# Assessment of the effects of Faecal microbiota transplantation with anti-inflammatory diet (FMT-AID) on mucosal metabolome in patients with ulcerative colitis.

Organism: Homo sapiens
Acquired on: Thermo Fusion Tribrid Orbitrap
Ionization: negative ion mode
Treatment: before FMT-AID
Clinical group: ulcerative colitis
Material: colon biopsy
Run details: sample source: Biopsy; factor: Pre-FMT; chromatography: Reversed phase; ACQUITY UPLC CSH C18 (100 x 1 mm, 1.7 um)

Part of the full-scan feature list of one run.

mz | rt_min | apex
278.0522 | 4.36 | 1.8e4
300.1567 | 4.36 | 1.8e4
472.0781 | 4.36 | 1.8e4
481.0909 | 4.36 | 1.7e4
85.0293 | 4.36 | 1.3e4
374.1571 | 4.36 | 1.3e4
423.9879 | 4.36 | 1.2e4
480.0298 | 4.36 | 1.2e4
402.9765 | 4.36 | 1.1e4
549.0776 | 4.36 | 1.1e4
384.0781 | 4.36 | 9.7e3
173.0455 | 4.36 | 9.3e3
175.0612 | 4.36 | 9.1e3
103.9201 | 4.36 | 8.8e3
73.0293 | 4.36 | 8.6e3
712.2207 | 4.39 | 7.4e4
158.0458 | 4.39 | 6.0e4
91.0050 | 4.39 | 5.6e4
294.1132 | 4.39 | 4.2e4
351.0053 | 4.39 | 2.9e4
564.1935 | 4.39 | 2.9e4
430.0046 | 4.39 | 2.6e4
318.0100 | 4.39 | 2.6e4
173.0091 | 4.39 | 2.4e4
433.0716 | 4.39 | 2.2e4
661.1345 | 4.39 | 2.1e4
413.1034 | 4.39 | 2.0e4
265.0044 | 4.39 | 2.0e4
496.0554 | 4.39 | 1.9e4
402.1996 | 4.39 | 1.9e4
429.0702 | 4.39 | 1.9e4
260.0598 | 4.39 | 1.3e4
419.1204 | 4.39 | 1.3e4
499.0636 | 4.39 | 1.1e4
436.0218 | 4.39 | 9.9e3
115.0035 | 4.39 | 9.7e3
161.0025 | 4.39 | 9.5e3
397.2094 | 4.39 | 8.9e3
418.0392 | 4.39 | 8.7e3
346.1873 | 4.39 | 7.6e3
237.9166 | 4.39 | 7.0e3
416.2152 | 4.39 | 7.0e3
437.5826 | 4.42 | 1.2e5
90.9939 | 4.42 | 4.3e4
426.0689 | 4.42 | 4.3e4
314.1360 | 4.42 | 3.1e4
236.0929 | 4.42 | 2.2e4
284.0658 | 4.42 | 2.0e4
327.1676 | 4.42 | 1.8e4
355.1988 | 4.42 | 1.6e4
346.0642 | 4.42 | 1.5e4
192.0336 | 4.42 | 1.5e4
389.1681 | 4.42 | 1.4e4
284.1617 | 4.42 | 1.2e4
426.1997 | 4.42 | 1.2e4
573.1190 | 4.42 | 1.0e4
116.9146 | 4.42 | 8.7e3
445.5801 | 4.45 | 1.1e5
112.0402 | 4.45 | 8.3e4
497.1020 | 4.45 | 5.4e4
609.1081 | 4.45 | 5.1e4
639.1186 | 4.45 | 4.6e4
655.1136 | 4.45 | 4.4e4
342.1056 | 4.45 | 4.3e4
359.0959 | 4.45 | 3.4e4
235.0725 | 4.45 | 3.2e4
65.2362 | 4.45 | 2.6e4
418.1947 | 4.45 | 2.0e4
358.9767 | 4.45 | 1.8e4
364.0877 | 4.45 | 1.5e4
445.2055 | 4.45 | 1.5e4
368.1693 | 4.45 | 9.3e3
405.0359 | 4.48 | 8.6e4
422.0262 | 4.48 | 6.9e4
395.0071 | 4.48 | 2.9e4
414.2724 | 4.48 | 2.8e4
418.0135 | 4.48 | 1.6e4
289.9434 | 4.48 | 1.1e4
156.0301 | 4.48 | 8.0e3
366.1309 | 4.51 | 8.1e4
462.2208 | 4.51 | 4.3e4
409.1368 | 4.51 | 3.5e4
258.0055 | 4.51 | 3.0e4
248.0236 | 4.51 | 2.7e4
265.0832 | 4.51 | 2.7e4
327.0948 | 4.51 | 1.9e4
291.8838 | 4.51 | 1.3e4
112.9877 | 4.51 | 8.4e3
470.2259 | 4.54 | 4.7e4
225.8974 | 4.54 | 2.4e4
752.3591 | 4.54 | 2.4e4
633.0871 | 4.54 | 1.9e4
659.1473 | 4.54 | 1.5e4
352.8538 | 4.54 | 1.4e4
369.1781 | 4.54 | 1.3e4
387.1888 | 4.54 | 1.3e4
302.1182 | 4.54 | 1.1e4
241.8922 | 4.54 | 8.4e3
447.2099 | 4.54 | 8.1e3
319.9761 | 4.54 | 6.6e3
287.0887 | 4.57 | 6.5e4
219.0776 | 4.57 | 4.4e4
388.0653 | 4.57 | 4.2e4
626.2432 | 4.57 | 4.2e4
294.0846 | 4.57 | 4.0e4
278.1148 | 4.57 | 2.5e4
353.8962 | 4.57 | 2.3e4
301.1519 | 4.57 | 2.2e4
304.0788 | 4.57 | 2.2e4
281.0893 | 4.57 | 2.2e4
241.0831 | 4.57 | 1.9e4
277.0599 | 4.57 | 1.7e4
197.9024 | 4.57 | 1.3e4
322.0605 | 4.57 | 1.1e4
476.5993 | 4.57 | 9.9e3
236.9266 | 4.57 | 9.7e3
162.9336 | 4.57 | 8.3e3
204.9667 | 4.57 | 8.1e3
248.0781 | 4.57 | 8.0e3
437.8487 | 4.57 | 6.1e3
285.9087 | 4.60 | 1.0e5
809.3808 | 4.60 | 3.8e4
214.0487 | 4.60 | 2.6e4
274.9958 | 4.60 | 2.3e4
502.2268 | 4.60 | 1.9e4
205.9359 | 4.60 | 1.6e4
352.1150 | 4.60 | 1.5e4
388.1728 | 4.60 | 1.5e4
258.9162 | 4.60 | 1.3e4
241.8826 | 4.60 | 1.2e4
72.3441 | 4.60 | 7.8e3
472.3143 | 4.63 | 6.0e4
353.1832 | 4.63 | 5.3e4
673.0796 | 4.63 | 3.6e4
271.0760 | 4.63 | 3.5e4
326.1247 | 4.63 | 2.9e4
320.0519 | 4.63 | 2.0e4
293.1145 | 4.63 | 1.4e4
209.9269 | 4.63 | 1.4e4
262.0393 | 4.63 | 1.3e4
421.1716 | 4.63 | 9.1e3
286.9699 | 4.63 | 7.6e3
171.9469 | 4.63 | 7.3e3
112.9722 | 4.63 | 7.1e3
458.2261 | 4.63 | 6.5e3
239.9031 | 4.66 | 1.0e5
205.0718 | 4.66 | 3.0e4
244.0287 | 4.66 | 2.2e4
447.1922 | 4.66 | 2.2e4
477.5659 | 4.66 | 1.7e4
489.2317 | 4.66 | 1.6e4
258.1461 | 4.66 | 1.1e4
460.1076 | 4.66 | 1.1e4
342.1672 | 4.66 | 1.1e4
227.8944 | 4.66 | 9.1e3
161.0818 | 4.66 | 8.7e3
398.2048 | 4.66 | 8.3e3
595.1424 | 4.69 | 7.5e4
299.0635 | 4.69 | 6.8e4
611.1373 | 4.69 | 4.9e4
515.2474 | 4.69 | 4.5e4
201.1245 | 4.69 | 3.2e4
257.9138 | 4.69 | 2.6e4
590.1255 | 4.69 | 2.1e4
314.1724 | 4.69 | 1.7e4
810.3840 | 4.69 | 1.5e4
328.1517 | 4.69 | 1.4e4
448.1840 | 4.69 | 9.5e3
162.9333 | 4.69 | 9.0e3
385.8738 | 4.69 | 8.9e3
168.9907 | 4.69 | 8.9e3
148.9389 | 4.69 | 7.4e3
227.1290 | 4.69 | 7.0e3
325.9013 | 4.69 | 6.8e3
231.1351 | 4.69 | 6.2e3
187.1088 | 4.72 | 4.7e4
376.0666 | 4.72 | 4.6e4
449.5883 | 4.72 | 3.3e4
293.0757 | 4.72 | 2.0e4
275.9188 | 4.72 | 1.5e4
282.1098 | 4.72 | 1.4e4
403.1837 | 4.72 | 1.1e4
279.1352 | 4.72 | 1.1e4
242.1763 | 4.72 | 1.0e4
104.0207 | 4.72 | 9.8e3
674.0827 | 4.72 | 9.1e3
499.2524 | 4.72 | 8.0e3
335.8911 | 4.75 | 5.5e4
331.0914 | 4.75 | 2.7e4
249.0631 | 4.75 | 2.4e4
284.0890 | 4.75 | 2.2e4
423.0019 | 4.75 | 1.9e4
276.0184 | 4.75 | 1.7e4
289.8856 | 4.75 | 1.5e4
401.1679 | 4.75 | 1.3e4
151.0226 | 4.75 | 1.1e4
272.1617 | 4.75 | 1.1e4
383.1939 | 4.75 | 1.0e4
373.1730 | 4.75 | 9.4e3
166.0590 | 4.75 | 9.0e3
